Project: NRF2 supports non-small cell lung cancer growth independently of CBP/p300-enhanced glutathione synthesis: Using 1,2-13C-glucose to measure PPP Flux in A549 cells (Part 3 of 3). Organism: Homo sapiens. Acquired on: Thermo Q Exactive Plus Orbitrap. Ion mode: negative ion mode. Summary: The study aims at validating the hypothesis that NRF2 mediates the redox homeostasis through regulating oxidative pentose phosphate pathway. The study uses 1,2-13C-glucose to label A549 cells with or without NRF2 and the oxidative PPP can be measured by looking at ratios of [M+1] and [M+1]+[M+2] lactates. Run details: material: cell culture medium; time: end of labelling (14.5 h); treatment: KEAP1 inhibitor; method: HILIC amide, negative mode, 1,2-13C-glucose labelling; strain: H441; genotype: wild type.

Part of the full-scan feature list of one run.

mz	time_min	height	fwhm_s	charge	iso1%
99.924	4.68	2.1e5	15	-	-
159.938	4.68	1.6e5	3	-	-
244.036	4.68	1.3e5	6	-	-
184.714	4.68	1.2e5	4	-	-
370.730	4.68	9.8e4	3	-	-
193.035	4.68	8.9e4	4	-	-
611.125	4.68	8.4e4	6	-	-
237.698	4.68	1.2e5	6	-	-
249.100	4.68	1.1e5	7	-	-
372.061	4.68	1.1e5	5	-	-
234.921	4.68	1.1e5	3	-	-
155.063	4.68	8.7e4	10	-	-
234.872	4.68	8.2e4	1	-	-
163.051	4.68	8.1e4	2	-	-
387.036	4.69	1.4e5	6	-	-
118.932	4.69	2.1e5	24	-	-
269.360	4.69	9.7e4	4	-	-
142.015	4.69	1.2e6	9	-	-
314.930	4.69	3.7e5	79	-	-
321.566	4.69	9.7e4	7	-	-
565.605	4.70	3.3e5	8	-	-
133.013	4.70	3.0e5	16	-	-
125.899	4.70	2.7e5	7	-	-
372.559	4.70	2.4e5	6	2	58
214.041	4.70	1.3e5	5	-	-
282.298	4.70	1.1e5	5	-	-
324.914	4.70	8.8e4	13	-	-
312.023	4.70	7.9e4	20	-	-
384.396	4.70	2.1e5	3	3	40
189.040	4.71	1.2e5	10	-	-
255.685	4.71	8.3e4	8	-	-
169.876	4.73	2.5e5	4	-	-
270.889	4.73	1.4e5	20	-	-
505.422	4.73	1.2e5	9	-	-
116.968	4.73	1.1e5	2	-	-
222.968	4.73	8.5e4	9	-	-
269.212	4.73	8.2e4	8	-	-
281.248	4.73	7.9e4	45	-	-
88.003	4.73	7.9e4	20	-	-
60.019	4.73	2.3e5	1	-	-
418.077	4.73	9.6e4	11	-	-
154.938	4.73	8.6e4	10	-	-
94.979	4.74	1.1e6	8	-	-
78.958	4.74	5.1e5	51	-	-
174.946	4.74	4.8e5	69	-	-
161.913	4.74	1.4e5	50	-	-
116.923	4.74	1.3e5	10	-	-
248.846	4.74	1.0e5	10	-	-
242.705	4.74	1.0e5	5	-	-
216.992	4.74	9.0e4	16	-	-
336.898	4.74	8.0e4	6	-	-
125.899	4.74	2.5e5	4	-	-
233.924	4.74	1.6e5	77	-	-
505.088	4.74	1.3e5	9	-	-
100.932	4.74	1.2e5	4	-	-
141.010	4.74	7.9e4	5	-	-
136.990	4.75	5.0e5	51	-	-
115.002	4.75	2.7e5	123	-	-
135.944	4.75	8.4e5	4	-	-
184.937	4.75	1.3e5	19	-	-
114.933	4.76	8.8e5	79	-	-
112.014	4.76	8.4e4	12	-	-
373.898	4.76	7.8e4	3	-	-
62.002	4.77	1.8e5	2	-	-
143.020	4.77	1.1e5	10	-	-
371.727	4.77	1.1e5	5	-	-
378.399	4.77	8.1e4	6	-	-
515.762	4.77	8.0e4	2	-	-
61.971	4.78	2.4e5	4	-	-
217.011	4.78	1.7e5	16	-	-
116.886	4.78	1.4e5	7	-	-
273.891	4.78	1.1e5	26	-	-
347.044	4.78	9.5e4	2	-	-
234.958	4.78	7.8e4	26	-	-
120.020	4.78	8.2e5	2	-	-
116.933	4.78	5.0e5	33	-	-
362.733	4.78	2.1e5	9	-	-
133.013	4.78	3.1e5	20	-	-
392.051	4.78	1.6e5	5	-	-
347.735	4.78	1.3e5	7	-	-
127.075	4.78	8.4e4	12	-	-
137.034	4.78	8.1e4	13	-	-
176.842	4.79	1.0e5	4	-	-
378.563	4.79	1.0e5	3	-	-
194.914	4.79	8.1e4	48	-	-
255.196	4.79	7.7e4	19	-	-
123.901	4.79	7.2e5	22	-	-
282.544	4.79	6.9e5	14	-	-
112.954	4.79	6.7e5	75	-	-
288.040	4.79	5.4e5	10	2	26
210.900	4.79	1.7e5	51	-	-
217.106	4.79	7.5e4	8	-	-
125.899	4.80	2.1e5	2	-	-
283.788	4.80	1.1e5	7	-	-
363.067	4.80	9.0e4	6	-	-
420.902	4.80	8.4e4	43	-	-
510.435	4.80	7.7e4	2	-	-
351.860	4.80	1.3e5	29	-	-
382.401	4.80	1.2e5	5	-	-
288.291	4.81	3.3e5	13	-	-
392.908	4.81	1.1e5	12	-	-
278.042	4.81	8.6e4	2	-	-
292.034	4.81	8.6e4	5	-	-
346.260	4.81	8.4e4	15	-	-
362.399	4.81	3.6e5	10	-	-
510.762	4.81	1.4e5	5	-	-
376.390	4.81	1.3e5	9	-	-
249.100	4.81	1.0e5	7	-	-
155.063	4.81	9.2e4	11	-	-
141.070	4.81	8.7e4	11	-	-
377.731	4.82	1.0e6	10	-	-
288.909	4.82	1.6e5	42	-	-
370.869	4.82	1.5e5	41	-	-
284.056	4.82	7.8e4	2	-	-
566.096	4.82	5.5e5	13	-	-
282.795	4.82	4.6e5	8	-	-
170.045	4.82	9.0e4	7	-	-
169.876	4.83	2.7e5	5	-	-
382.066	4.83	1.7e5	6	-	-
130.956	4.83	1.3e5	36	-	-
416.413	4.83	8.6e4	4	-	-
121.039	4.83	8.4e4	6	-	-
137.985	4.83	8.3e4	9	-	-
163.051	4.83	7.9e4	5	-	-
350.860	4.83	3.7e5	47	-	-
125.899	4.83	2.6e5	3	-	-
200.022	4.83	1.2e5	14	-	-
379.065	4.84	1.9e5	3	-	-
271.547	4.84	1.7e5	7	-	-
428.837	4.84	1.0e5	19	-	-
577.088	4.84	9.4e4	5	2	105
88.039	4.84	7.5e4	5	-	-
566.598	4.84	3.6e5	11	2	55
283.046	4.84	2.5e5	5	-	-
283.538	4.84	1.7e5	2	-	-
381.734	4.84	7.5e4	7	-	-
384.389	4.85	8.1e5	14	3	72
378.065	4.85	3.2e5	12	-	-
134.893	4.85	3.1e5	68	-	-
274.880	4.85	2.1e5	48	-	-
407.416	4.85	9.6e4	3	-	-
391.717	4.85	1.5e5	10	-	-
283.297	4.85	1.2e5	5	-	-
378.814	4.85	1.0e5	5	-	-
385.392	4.85	9.0e4	6	-	-
99.019	4.85	7.6e4	6	-	-
142.015	4.86	6.6e5	12	-	-
116.923	4.86	1.2e5	6	-	-
271.798	4.86	1.0e5	8	-	-
116.887	4.86	9.7e4	2	-	-
228.704	4.86	8.7e4	7	-	-
295.018	4.86	7.8e4	2	-	-
144.065	4.86	7.7e4	22	-	-
169.876	4.87	2.2e5	2	-	-
125.899	4.87	2.2e5	2	-	-
382.820	4.87	1.6e5	5	-	-
385.058	4.87	3.0e5	7	-	-
99.924	4.87	2.1e5	39	-	-
218.963	4.87	7.5e4	11	-	-
125.899	4.88	2.8e5	2	-	-
94.979	4.88	1.2e6	5	-	-
60.019	4.89	2.4e5	3	-	-
378.399	4.89	8.0e4	6	-	-
129.018	4.89	1.5e5	58	-	-
271.547	4.89	1.3e5	3	-	-
169.876	4.90	2.1e5	4	-	-
112.014	4.90	8.3e4	9	-	-
407.416	4.90	8.1e4	2	-	-
388.565	4.90	8.0e4	2	-	-
135.944	4.91	9.8e5	4	-	-
505.422	4.91	8.0e4	3	-	-
248.847	4.91	9.1e4	7	-	-
125.899	4.92	2.9e5	3	-	-
303.013	4.92	1.4e5	47	-	-
390.047	4.92	1.1e5	11	-	-
226.875	4.92	8.0e4	6	-	-
324.914	4.92	9.0e4	12	-	-
65.013	4.93	1.4e6	2	-	-
173.003	4.94	2.1e5	60	-	-
60.031	4.94	1.6e5	3	-	-
141.070	4.94	8.1e4	9	-	-
60.019	4.95	2.5e5	2	-	-
116.923	4.95	1.2e5	9	-	-
273.883	4.95	4.7e5	57	1	11
284.919	4.95	1.3e5	7	-	-
379.399	4.95	9.2e4	5	-	-
342.925	4.95	7.6e4	6	-	-
94.979	4.96	1.2e6	6	-	-
169.876	4.96	2.0e5	2	-	-
196.909	4.96	1.5e5	30	-	-
60.001	4.96	1.5e5	3	-	-
217.011	4.96	1.4e5	2	-	-
116.887	4.96	1.2e5	3	-	-
60.014	4.96	1.1e5	6	-	-
410.585	4.96	8.0e4	4	-	-
378.565	4.97	9.3e4	3	-	-
331.033	4.97	8.0e4	35	-	-
148.905	4.97	7.7e4	42	-	-
135.944	4.97	1.1e6	2	-	-
125.899	4.97	2.4e5	5	-	-
287.911	4.97	7.6e4	25	-	-
60.031	4.98	1.6e5	6	-	-
217.011	4.98	1.5e5	1	-	-
216.991	4.98	7.7e4	6	-	-
202.025	4.98	9.5e4	3	-	-
352.927	4.98	7.5e4	3	-	-
65.013	4.99	1.4e6	3	-	-
114.935	5.00	1.0e6	36	-	-
237.951	5.00	2.7e5	84	-	-
125.899	5.00	2.6e5	6	-	-
283.297	5.00	1.1e5	7	-	-
249.100	5.00	9.3e4	9	-	-
334.938	5.00	8.9e4	53	-	-
286.912	5.01	3.4e5	63	-	-
116.968	5.01	1.3e5	9	-	-
155.063	5.01	9.7e4	9	-	-
298.060	5.01	8.2e4	15	-	-
95.951	5.02	7.9e5	53	-	-
325.184	5.03	1.3e5	26	-	-
389.712	5.03	1.3e5	4	-	-
505.422	5.03	1.1e5	2	-	-
316.982	5.03	1.1e5	32	-	-
124.990	5.03	1.0e5	47	-	-
202.025	5.03	7.8e4	24	-	-
135.944	5.04	1.1e6	2	-	-
169.876	5.04	2.3e5	7	-	-
392.051	5.04	8.5e4	5	-	-
356.550	5.05	8.1e4	6	-	-
154.938	5.06	9.9e4	15	-	-
250.695	5.06	8.7e4	7	-	-
116.923	5.07	1.2e5	6	-	-
210.931	5.07	5.9e5	72	-	-
290.894	5.07	9.7e4	25	-	-
132.922	5.08	4.6e5	41	-	-
292.891	5.08	2.3e5	57	-	-
379.065	5.08	9.7e4	2	-	-
248.846	5.08	8.9e4	8	-	-
125.899	5.09	2.2e5	2	-	-
198.983	5.09	1.0e5	37	-	-
252.924	5.09	7.9e4	13	-	-
218.998	5.10	1.0e5	6	-	-
209.934	5.11	1.8e5	49	-	-
217.011	5.11	1.5e5	3	-	-
197.154	5.12	7.9e4	15	-	-
383.317	5.13	4.4e5	10	-	-
133.013	5.13	2.6e5	29	-	-
125.899	5.13	2.6e5	3	-	-
391.908	5.13	2.3e5	63	-	-
65.013	5.14	1.3e6	1	-	-
60.019	5.14	2.4e5	4	-	-
91.030	5.14	7.7e4	14	-	-
123.901	5.14	7.6e5	9	-	-
169.876	5.14	2.1e5	6	-	-
137.026	5.14	1.0e5	12	-	-
155.063	5.14	9.8e4	4	-	-
249.100	5.15	7.6e4	4	-	-
383.066	5.15	4.8e5	16	-	-
382.821	5.15	1.5e5	2	-	-
116.968	5.15	1.2e5	5	-	-
116.933	5.15	4.6e5	5	-	-
394.057	5.15	7.5e4	3	-	-
135.944	5.16	1.2e6	9	-	-
268.130	5.16	9.5e4	9	-	-
217.011	5.16	1.5e5	4	-	-
311.902	5.16	8.6e4	10	-	-
518.418	5.16	8.6e4	1	-	-
388.562	5.17	2.1e5	4	-	-
116.923	5.17	1.2e5	13	-	-
125.899	5.17	2.5e5	3	-	-
288.542	5.17	9.6e4	2	-	-
511.759	5.18	1.3e5	6	-	-
155.007	5.18	1.1e5	44	-	-
94.979	5.19	1.0e6	3	-	-
279.000	5.19	1.3e5	3	-	-
256.961	5.19	3.0e5	68	-	-
511.090	5.19	2.6e5	20	-	-
125.899	5.19	2.4e5	2	-	-
248.847	5.19	8.7e4	6	-	-
295.920	5.20	1.4e5	24	-	-
116.933	5.20	5.1e5	3	-	-
310.902	5.20	3.6e5	60	-	-
217.011	5.20	1.5e5	2	-	-
76.969	5.20	1.4e5	46	-	-
252.978	5.20	1.2e5	42	-	-
250.695	5.20	8.1e4	2	-	-
510.763	5.21	8.5e4	4	-	-
224.877	5.22	1.8e5	74	-	-
383.818	5.22	1.1e5	8	-	-
94.979	5.22	1.3e6	4	-	-
169.876	5.22	2.0e5	2	-	-
154.994	5.22	1.4e5	49	-	-
155.063	5.22	9.1e4	4	-	-
65.013	5.22	1.4e6	3	1	5
217.011	5.22	1.8e5	2	-	-
116.968	5.22	1.3e5	3	-	-
120.522	5.22	1.1e5	5	-	-
134.864	5.22	8.0e4	57	-	-
208.934	5.23	1.4e6	73	-	-
135.944	5.23	1.1e6	3	-	-
123.901	5.23	7.4e5	7	-	-
222.968	5.23	8.9e4	23	-	-
283.537	5.23	8.5e4	3	-	-
249.100	5.23	8.3e4	7	-	-
225.186	5.23	8.3e4	33	-	-
389.712	5.24	8.0e4	2	-	-
243.702	5.24	7.6e4	1	-	-
116.933	5.25	4.4e5	1	-	-
125.899	5.25	2.8e5	3	-	-
356.550	5.25	9.2e4	4	-	-
310.648	5.25	9.0e4	4	-	-
343.059	5.25	7.8e4	2	-	-
120.021	5.25	3.3e5	5	-	-
250.695	5.25	1.0e5	2	-	-
154.940	5.25	7.6e4	4	-	-
135.944	5.26	1.2e6	3	1	4
116.933	5.26	5.0e5	3	-	-
388.812	5.26	1.7e5	2	-	-
325.967	5.26	8.9e4	17	-	-
143.990	5.26	7.7e4	3	-	-
238.870	5.26	7.6e4	16	-	-
250.981	5.26	2.9e5	53	-	-
125.899	5.26	2.8e5	4	-	-
311.169	5.26	1.8e5	57	-	-
283.046	5.26	7.6e4	3	-	-
315.928	5.27	1.7e5	43	-	-
116.968	5.27	1.2e5	4	-	-
155.063	5.27	9.6e4	4	-	-
142.517	5.28	7.7e4	5	-	-
169.876	5.28	2.1e5	5	-	-
372.068	5.28	8.1e4	2	-	-
137.939	5.29	5.0e5	70	-	-
137.026	5.29	8.8e4	5	-	-
116.886	5.29	1.2e5	3	-	-
346.260	5.29	8.5e4	4	-	-
135.944	5.30	1.2e6	2	-	-
116.923	5.30	1.1e5	11	-	-
94.979	5.31	1.3e6	4	-	-
217.011	5.31	1.8e5	6	-	-
155.007	5.31	1.2e5	15	-	-
297.153	5.31	1.1e5	14	-	-
371.058	5.31	9.2e4	3	-	-
407.081	5.31	7.7e4	4	-	-
120.021	5.32	2.6e5	2	-	-
310.648	5.32	1.2e5	2	-	-
355.978	5.32	2.5e5	58	-	-
385.058	5.32	1.4e5	5	-	-
313.931	5.33	1.3e6	79	-	-
95.951	5.33	6.4e5	28	-	-
116.968	5.33	1.1e5	4	-	-
249.101	5.33	7.5e4	3	-	-
65.013	5.33	1.3e6	3	1	5
125.899	5.33	2.4e5	1	-	-
155.063	5.33	1.0e5	4	-	-
116.933	5.34	4.6e5	2	-	-
116.924	5.35	1.0e5	7	-	-
120.021	5.35	2.9e5	3	-	-
155.008	5.35	9.4e4	3	-	-
211.170	5.35	8.4e4	13	-	-
383.567	5.36	2.2e5	2	-	-
125.899	5.36	2.5e5	3	-	-
169.876	5.36	2.0e5	3	-	-
248.847	5.36	7.6e4	2	-	-
135.944	5.37	1.2e6	2	-	-
114.935	5.37	1.1e6	111	-	-
146.965	5.37	5.2e5	34	-	-
116.933	5.37	4.6e5	2	-	-
336.898	5.37	1.0e5	26	-	-
60.019	5.37	2.6e5	2	-	-
116.923	5.37	1.1e5	5	-	-
368.871	5.37	1.1e5	6	-	-
305.010	5.37	7.8e4	34	-	-
216.992	5.38	8.7e4	10	-	-
120.021	5.38	2.1e5	1	-	-
483.588	5.38	7.9e4	3	-	-
253.217	5.39	8.8e4	5	-	-
283.046	5.39	8.1e4	7	-	-
60.031	5.39	1.6e5	4	-	-
218.963	5.39	8.6e4	26	-	-
249.100	5.39	7.5e4	4	-	-
116.933	5.40	4.4e5	2	-	-
511.425	5.40	2.3e5	4	-	-
169.876	5.40	1.9e5	3	-	-
116.968	5.40	1.1e5	5	-	-
155.063	5.40	1.0e5	4	-	-
279.997	5.40	9.8e4	48	-	-
123.901	5.40	7.3e5	9	-	-
120.021	5.40	1.9e5	1	-	-
99.924	5.41	1.6e5	13	-	-
226.875	5.41	8.0e4	12	-	-
116.924	5.41	1.1e5	2	-	-
389.063	5.41	9.8e4	4	-	-
132.867	5.42	1.2e5	60	-	-
139.937	5.42	8.7e4	23	-	-
120.020	5.42	2.1e5	2	-	-
116.933	5.43	4.4e5	3	-	-
116.886	5.43	1.1e5	7	-	-
248.846	5.43	7.6e4	9	-	-
94.979	5.44	1.2e6	8	-	-
135.944	5.44	1.2e6	4	-	-
116.923	5.44	9.8e4	9	-	-
